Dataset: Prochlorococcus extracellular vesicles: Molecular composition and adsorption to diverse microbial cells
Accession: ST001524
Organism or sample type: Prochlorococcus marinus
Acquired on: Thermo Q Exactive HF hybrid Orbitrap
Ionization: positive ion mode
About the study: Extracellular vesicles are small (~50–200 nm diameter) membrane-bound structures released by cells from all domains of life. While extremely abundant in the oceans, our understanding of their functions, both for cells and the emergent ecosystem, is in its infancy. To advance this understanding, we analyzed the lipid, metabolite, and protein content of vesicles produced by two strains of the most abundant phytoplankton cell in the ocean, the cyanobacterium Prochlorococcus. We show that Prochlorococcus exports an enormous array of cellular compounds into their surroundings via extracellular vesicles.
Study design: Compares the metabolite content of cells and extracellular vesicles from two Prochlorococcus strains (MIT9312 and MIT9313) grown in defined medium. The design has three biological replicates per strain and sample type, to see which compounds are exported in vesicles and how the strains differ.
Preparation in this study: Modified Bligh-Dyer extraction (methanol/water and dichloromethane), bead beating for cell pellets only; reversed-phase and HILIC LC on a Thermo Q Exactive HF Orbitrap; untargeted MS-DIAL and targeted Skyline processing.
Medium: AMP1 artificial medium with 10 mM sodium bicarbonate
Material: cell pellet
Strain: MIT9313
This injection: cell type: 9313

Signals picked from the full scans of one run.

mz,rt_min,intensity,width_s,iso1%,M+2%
164.093,16.17,8.1e4,6,-,-
556.138,16.20,3.4e5,95,-,-
275.091,16.22,7.0e4,218,-,-
256.030,16.22,6.9e4,91,-,-
127.098,16.25,1.9e5,220,-,-
163.123,16.25,8.4e4,213,-,-
119.082,16.26,8.0e5,9,-,-
613.160,16.28,6.1e5,133,28,-
133.097,16.38,9.1e4,18,-,-
635.128,16.48,1.4e5,129,-,-
116.082,16.55,3.1e5,233,-,-
615.157,16.59,7.6e4,110,-,-
260.172,16.80,1.7e5,20,-,-
100.087,16.89,3.0e5,77,-,-
120.102,16.97,9.0e4,279,-,-
468.005,17.08,7.2e4,90,-,-
172.083,17.18,5.7e5,26,6,-
499.952,17.25,6.9e4,311,-,-
455.961,17.27,6.8e4,193,-,-
132.113,17.29,2.7e5,29,-,-
439.994,17.33,7.1e4,269,-,-
295.978,17.35,7.5e4,304,-,-
396.971,17.36,8.0e4,198,-,-
303.959,17.38,9.5e4,260,-,-
394.007,17.40,1.1e5,285,-,-
223.987,17.41,1.6e5,383,-,-
180.088,17.44,1.1e5,42,-,-
240.022,17.47,3.5e5,313,-,-
238.988,17.49,3.2e5,320,-,-
845.306,17.49,8.2e4,29,-,-
165.064,17.51,1.6e5,225,-,-
255.098,17.52,3.8e5,26,14,-
123.055,17.55,5.2e5,155,-,-
138.027,17.58,1.1e5,474,-,-
125.045,17.60,8.3e4,428,-,-
257.933,17.62,1.7e5,10,-,-
438.998,17.62,7.4e4,247,-,-
179.997,17.63,8.1e4,364,-,-
271.008,17.65,9.1e4,285,-,-
124.044,17.66,4.2e5,474,-,-
